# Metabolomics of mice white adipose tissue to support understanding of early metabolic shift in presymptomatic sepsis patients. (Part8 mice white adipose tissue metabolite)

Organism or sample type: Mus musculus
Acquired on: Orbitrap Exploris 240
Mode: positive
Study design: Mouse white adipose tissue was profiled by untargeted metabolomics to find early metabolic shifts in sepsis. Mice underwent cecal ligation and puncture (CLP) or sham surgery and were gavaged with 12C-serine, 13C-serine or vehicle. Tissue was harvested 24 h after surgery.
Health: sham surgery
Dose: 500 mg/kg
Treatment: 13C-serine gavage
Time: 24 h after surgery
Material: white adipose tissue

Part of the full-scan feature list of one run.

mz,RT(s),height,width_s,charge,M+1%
150.076,171,5.0e5,5,1,6
115.039,171,2.1e5,5,-,-
85.028,171,1.7e5,5,-,-
118.086,176,9.4e5,10,-,-
310.176,176,1.8e5,5,1,15
192.159,176,1.7e5,5,-,-
215.648,176,2.6e5,6,2,19
114.091,179,2.5e5,48,-,-
317.151,182,2.0e5,7,2,34
247.129,182,1.2e6,5,1,11
72.081,184,3.4e5,4,1,5
204.087,186,2.1e5,5,1,9
118.086,188,9.4e5,7,-,-
212.113,190,3.0e5,5,1,9
163.060,190,2.0e5,5,1,10
118.086,193,9.3e5,31,-,-
306.159,195,5.6e5,5,1,11
89.964,196,8.3e5,122,-,-
191.103,197,2.4e5,5,1,8
139.050,200,5.6e5,5,1,8
278.117,200,3.0e5,6,1,13
266.075,200,2.6e5,6,1,13
251.106,201,3.6e5,6,1,10
114.091,202,2.5e5,32,-,-
88.076,204,2.4e5,29,-,-
389.214,207,2.0e5,5,1,15
177.956,207,1.6e5,122,-,-
246.145,210,4.2e5,5,1,11
152.057,212,3.1e5,5,-,-
205.118,212,1.7e5,5,1,12
175.108,213,5.6e5,5,1,9
72.081,213,2.0e5,6,-,-
107.070,214,3.5e5,6,-,-
89.060,214,2.1e5,7,-,-
317.193,220,2.7e5,5,1,14
135.969,221,4.4e5,89,-,-
136.062,221,2.7e5,6,1,6
264.873,222,3.6e5,89,-,-
263.889,222,2.8e5,89,-,-
176.972,222,2.2e5,180,-,-
118.086,224,8.9e5,4,-,-
186.058,225,2.7e5,8,1,10
246.145,226,6.4e5,6,1,11
87.044,227,1.6e5,6,-,-
116.107,230,1.5e6,6,1,7
232.027,230,3.4e5,5,1,8
69.070,230,2.5e5,6,-,-
348.070,231,1.8e5,7,1,11
218.139,234,3.0e5,7,1,12
114.091,234,2.4e5,10,-,-
118.086,237,9.9e5,12,-,-
88.076,237,2.3e5,5,-,-
375.235,239,3.7e5,6,1,17
97.162,240,2.2e5,2,-,-
147.076,240,1.7e5,5,-,-
242.089,241,7.2e5,5,1,7
260.124,241,2.7e5,6,1,12
189.123,242,6.0e5,4,1,9
73.969,242,3.2e5,93,-,-
477.391,242,2.8e5,4,-,-
337.241,242,1.6e5,4,-,-
383.247,242,1.6e5,3,1,15
191.103,242,1.5e5,6,1,10
478.397,242,1.5e5,3,1,20
95.153,242,1.5e6,5,1,4
150.055,244,1.6e6,3,-,-
140.152,244,2.9e5,6,-,-
94.147,244,1.7e5,6,-,-
118.086,244,1.0e6,4,-,-
260.172,244,3.4e5,6,1,11
88.076,245,2.2e5,16,-,-
69.045,247,4.2e5,9,1,5
86.096,247,1.1e6,2,-,-
162.956,249,2.3e5,113,-,-
345.224,251,1.1e6,5,1,15
278.135,251,1.7e5,4,1,12
362.113,251,1.7e5,5,-,-
277.024,251,1.6e5,5,-,-
474.667,251,1.5e5,3,2,92
133.105,252,1.6e6,5,1,3
232.027,252,1.2e6,5,1,7
447.202,252,7.2e5,4,-,-
317.116,252,5.2e5,3,1,12
448.209,252,4.5e5,4,1,20
578.297,252,3.1e5,4,1,36
763.311,252,3.0e5,3,1,58
363.121,252,2.8e5,4,1,21
502.130,252,2.2e5,4,2,49
317.182,252,2.0e5,5,1,16
132.097,252,1.7e5,3,-,-
132.108,252,1.6e5,5,-,-
119.959,252,1.6e5,9,-,-
132.096,252,1.5e5,5,-,-
221.095,253,8.7e5,4,1,9
237.090,253,3.3e5,5,-,-
232.129,254,3.3e5,3,-,-
143.081,254,2.5e5,3,-,-
219.134,255,9.6e5,4,1,11
268.141,255,4.7e5,3,-,-
118.966,255,1.8e5,35,-,-
